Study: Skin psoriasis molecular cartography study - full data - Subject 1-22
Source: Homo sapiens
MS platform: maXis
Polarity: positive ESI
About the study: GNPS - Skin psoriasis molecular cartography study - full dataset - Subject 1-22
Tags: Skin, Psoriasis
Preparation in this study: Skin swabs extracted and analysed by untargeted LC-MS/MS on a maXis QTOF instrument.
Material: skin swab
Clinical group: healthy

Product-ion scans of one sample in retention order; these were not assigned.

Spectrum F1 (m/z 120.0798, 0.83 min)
103.0534|12
120.0811|100

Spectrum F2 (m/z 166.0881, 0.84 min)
84.9552|2
120.0810|65
121.0825|10
124.0835|3
149.0574|8
166.0863|100

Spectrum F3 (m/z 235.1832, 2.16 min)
86.0947|11
87.0952|2
161.0985|2
199.0625|3
217.1145|3
235.1795|100

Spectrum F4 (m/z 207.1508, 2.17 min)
122.0960|7
152.0814|8
170.0553|8
180.1130|5
190.0305|8
207.1471|100

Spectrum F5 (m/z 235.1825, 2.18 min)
86.0952|13
87.1009|4
125.0288|2
235.1791|100

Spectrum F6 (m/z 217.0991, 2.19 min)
144.0775|37
144.1084|9
181.0647|8
182.0529|11
183.1018|33
201.1113|4
217.0998|100

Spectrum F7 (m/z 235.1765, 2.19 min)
86.0946|100
87.0988|25
91.0528|27
210.9732|13
226.0786|15

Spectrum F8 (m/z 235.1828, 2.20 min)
86.0935|22
109.0650|2
153.0861|4
200.0988|4
235.1812|100

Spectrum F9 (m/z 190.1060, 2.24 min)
106.0295|6
118.0820|11
144.1017|100
145.1001|9
146.1606|3
167.9824|14
172.0996|40
190.1092|58

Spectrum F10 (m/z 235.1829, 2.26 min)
86.0960|14
97.0303|1
191.1750|1
216.9691|1
235.1816|100

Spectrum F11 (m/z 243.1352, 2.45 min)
125.0987|20
132.1039|42
132.1501|3
139.0681|13
197.1274|100

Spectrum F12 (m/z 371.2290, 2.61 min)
133.0854|56
135.1529|8
175.0946|18
177.1120|64
221.1344|16
247.9363|13
250.0720|21
283.1819|19
316.9873|26
331.9665|16
336.9895|15
347.0911|10
355.1919|5
371.2237|100

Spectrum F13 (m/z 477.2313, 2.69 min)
149.0944|4
167.1076|5
173.0992|5
177.1090|2
209.1184|5
215.1028|4
254.9760|4
266.1561|4
271.1246|5
277.0810|4
292.1133|7
293.1198|5
330.1541|6
339.9905|3
371.8212|6
383.0272|4
441.2576|7
459.2775|5
460.2914|6
472.5599|3
477.2251|100

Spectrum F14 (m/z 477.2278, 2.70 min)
129.1043|6
133.0426|4
133.0867|8
135.0976|5
177.1071|14
181.0143|4
225.1110|5
275.1280|5
293.1431|3
303.0844|4
310.1922|5
333.1800|8
361.8389|2
390.0067|3
423.2682|5
455.3401|4
459.1871|6
459.2790|16
460.3012|3
461.2841|5
477.2303|100

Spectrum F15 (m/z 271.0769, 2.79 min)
148.0887|89
167.1023|100
173.1358|59
206.0130|78
225.0837|100
254.1396|96

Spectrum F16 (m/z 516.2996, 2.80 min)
101.0441|15
101.8608|4
156.0719|18
215.0809|14
249.0739|8
261.1367|11
263.1389|11
271.0850|20
275.0562|18
292.9014|21
313.0040|4
367.1991|11
393.2143|11
433.2866|7
463.2242|13
480.1279|9
499.2875|73
500.2900|16
516.2993|100

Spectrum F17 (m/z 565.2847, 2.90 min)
205.0971|2
259.0564|4
279.1379|2
280.1350|1
290.1498|2
291.8685|2
315.1692|3
405.2018|2
431.9492|2
434.2390|2
485.0646|1
507.1646|3
543.1070|2
544.3008|2
562.3491|2
562.3869|2
563.1390|1
565.2819|100

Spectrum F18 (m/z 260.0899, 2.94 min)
160.9808|21
208.1452|16
209.1529|17
221.0639|8
256.1578|11
258.1283|11
260.0859|100

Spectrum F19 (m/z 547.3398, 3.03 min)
87.0440|13
133.0843|28
139.0493|6
177.1142|20
178.1211|8
202.1046|7
221.1354|21
222.1380|9
239.1532|7
265.1691|13
283.1783|12
286.1287|8
296.9695|6
309.2100|7
328.1348|7
353.2099|6
371.2315|15
397.2557|8
407.1613|7
441.2734|9
485.2965|10
486.3107|10
503.2635|9
503.3076|11
504.3194|9
522.9152|8
545.2276|9
547.3323|100

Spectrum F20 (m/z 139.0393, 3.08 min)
121.0272|60
139.0381|100

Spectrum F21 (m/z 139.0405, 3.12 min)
95.0486|16
121.0284|65
139.0406|100

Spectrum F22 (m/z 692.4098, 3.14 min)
99.0466|10
125.0588|8
133.0848|16
177.1082|19
191.9464|7
199.0925|7
219.1159|7
221.1456|12
239.1535|9
283.1718|3
287.1379|5
307.1832|9
355.1725|4
367.2060|4
393.2036|5
403.1465|3
437.2261|5
463.0952|6
528.9623|7
572.8852|4
600.0847|5
604.0400|6
622.0145|7
675.3768|27
676.3868|11
676.4684|5
677.9509|5
692.4011|100

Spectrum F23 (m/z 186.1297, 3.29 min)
125.0260|20
127.0917|12
143.9711|17
163.1129|37
163.9388|17
186.1300|100

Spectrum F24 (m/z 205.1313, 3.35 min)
178.1225|9
205.1288|100

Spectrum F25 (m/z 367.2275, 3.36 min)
98.0545|8
179.1476|7
183.1473|12
184.1682|100
185.1728|45
207.0667|10
277.0159|5
281.1146|5
305.1356|6
306.1617|5
333.1825|12
361.0467|6
365.1230|5
365.1779|5
367.2271|88

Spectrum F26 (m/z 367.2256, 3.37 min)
100.0472|4
184.1703|100
185.1731|9
186.1745|6
188.0863|3
195.8361|2
223.8731|3
261.0725|2
299.0915|3
365.1976|2
367.2246|74

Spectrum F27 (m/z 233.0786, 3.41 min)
86.0981|2
91.0425|2
129.0238|2
134.0121|2
215.1142|2
217.1413|2
233.0786|100

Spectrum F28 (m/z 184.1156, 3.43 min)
81.0697|22
143.0896|15
155.9844|15
159.9712|11
161.1007|44
162.1406|15
163.0012|13
163.1148|30
165.0957|18
179.1053|10
184.1159|100

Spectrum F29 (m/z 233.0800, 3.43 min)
86.0984|8
177.0201|4
210.9571|5
233.0796|100

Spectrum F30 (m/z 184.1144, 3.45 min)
95.0142|26
97.0459|14
99.9690|25
115.9622|11
141.9577|3
156.1472|20
159.9636|22
161.1005|63
163.1134|29
168.0633|17
179.1169|12
179.2306|5
181.1260|54
184.1137|100

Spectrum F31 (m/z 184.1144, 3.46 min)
93.0338|8
97.0476|4
137.0969|10
143.0883|14
156.1367|17
157.1373|9
159.9658|11
161.0974|48
162.0974|16
171.9664|11
177.9764|5
179.1064|29
184.1136|100

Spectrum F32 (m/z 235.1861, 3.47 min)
86.0932|100
87.0994|16
99.9869|18
201.0816|13
219.0716|22
220.1173|19

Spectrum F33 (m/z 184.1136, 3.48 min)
95.0149|13
137.1315|11
142.9633|14
143.0867|20
156.1365|20
157.2006|4
159.9688|29
160.9650|24
161.0976|53
161.1662|4
162.0969|11
165.0879|9
179.1110|15
179.9877|12
184.1163|100

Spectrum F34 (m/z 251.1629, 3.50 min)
89.0552|7
107.0859|11
108.9842|10
222.1131|11
234.9518|10
247.0949|16
251.1613|100

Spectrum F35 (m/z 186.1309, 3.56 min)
127.0944|27
145.1062|12
157.0940|9
161.9881|10
162.0043|7
163.1130|100
163.9453|7
164.1149|8
165.1697|3
180.9024|2
181.1228|30
181.9455|12
186.1297|81

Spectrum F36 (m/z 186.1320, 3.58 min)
86.0944|13
99.0524|11
101.0427|14
123.1148|9
125.0222|13
127.0959|16
163.1126|100
164.1159|31
181.1245|21
182.1240|14
186.1332|64

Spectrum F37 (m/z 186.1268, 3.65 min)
93.0301|7
99.0485|11
139.1123|14
145.1053|22
146.1145|8
153.9509|6
159.9686|7
163.1139|100
164.1129|17
181.1272|14

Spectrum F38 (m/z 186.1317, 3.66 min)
95.0153|10
95.0826|8
97.0995|4
107.0820|9
110.0424|9
116.9504|14
127.0925|10
141.9581|5
146.9585|10
163.1153|100
163.2129|9
164.1202|15
181.1044|5
181.1269|36
182.1237|8
186.1326|72

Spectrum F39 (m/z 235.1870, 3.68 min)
86.0971|100
125.8602|6
195.0928|28
211.9585|17
223.0715|33

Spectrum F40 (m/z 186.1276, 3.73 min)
89.0413|9
99.0592|10
107.0479|3
109.0620|14
115.0613|9
127.0942|11
135.0825|12
145.1097|19
158.0568|10
162.0158|4
163.1104|100
164.1191|25
165.1184|12
167.1061|17
180.0453|3
181.1252|59
182.1242|11

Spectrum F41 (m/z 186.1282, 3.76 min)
77.0027|10
95.0163|13
96.0122|9
102.9742|10
119.0469|8
121.0677|11
127.0742|11
127.0887|10
138.9880|7
145.1052|29
162.0000|5
163.1156|100
165.1185|13
181.1285|65
182.1343|9
186.1318|86

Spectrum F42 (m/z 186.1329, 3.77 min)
105.9323|7
114.0557|7
127.0967|5
128.0906|7
143.9963|6
145.1028|6
145.9260|5
146.1041|16
163.1169|100
164.1217|8
181.1241|22
182.1296|6
186.1306|95

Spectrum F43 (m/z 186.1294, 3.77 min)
97.0288|6
99.0562|8
121.0689|6
127.0929|13
127.1641|2
145.1028|23
145.8103|9
147.1125|9
162.0073|5
163.1145|100
164.1192|10
170.1001|7
181.1232|51
186.1300|81

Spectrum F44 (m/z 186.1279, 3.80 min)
85.0474|7
93.0362|8
99.0610|8
113.9671|6
127.0953|5
128.0869|6
163.1149|100
164.1175|6
169.0950|4
181.1250|24
182.1446|2

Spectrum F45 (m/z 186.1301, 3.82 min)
84.9540|7
99.0665|5
103.0578|6
124.0375|8
127.0928|16
145.1048|15
161.0985|3
163.1149|100
164.1146|18
168.9589|6
181.1237|14
181.9555|10
186.1292|95

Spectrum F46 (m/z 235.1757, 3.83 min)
86.0953|100
143.1031|14
205.0931|7

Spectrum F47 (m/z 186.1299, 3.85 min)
77.0048|4
89.0420|4
95.0150|5
99.0566|6
103.0609|4
127.0956|13
128.0950|6
145.1031|14
146.1066|6
161.0968|2
163.1151|100
164.1141|8
167.1861|2
181.1253|38
186.1316|88

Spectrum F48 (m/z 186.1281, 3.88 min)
79.0201|10
99.0596|4
103.0558|14
107.0510|13
127.0960|26
146.1014|16
162.0932|14
163.1156|100
163.9111|3
164.1145|46
169.9805|13
181.1263|35
181.9476|16
182.1231|8

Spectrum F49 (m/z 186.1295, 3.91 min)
93.0372|6
116.9717|3
121.1028|5
127.0924|11
132.8974|4
145.1055|14
163.1163|100
164.1177|6
165.1258|4
169.0860|4
181.1232|33
186.1310|48

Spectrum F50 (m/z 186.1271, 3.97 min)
95.0177|7
99.0608|6
125.0362|6
127.0897|8
145.1016|11
163.1144|100
163.9907|5
164.1155|15
165.0408|2
167.9955|4
181.1015|4
181.1255|28
181.9531|6
182.1250|3

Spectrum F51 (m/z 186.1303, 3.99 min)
93.0348|3
97.0474|3
99.0615|4
113.0569|2
118.9390|4
127.0941|12
139.1141|4
144.0876|4
145.1043|12
163.1143|100
163.9437|5
164.1150|8
177.8756|4
181.0697|5
181.1248|36
182.1328|4
186.1287|58
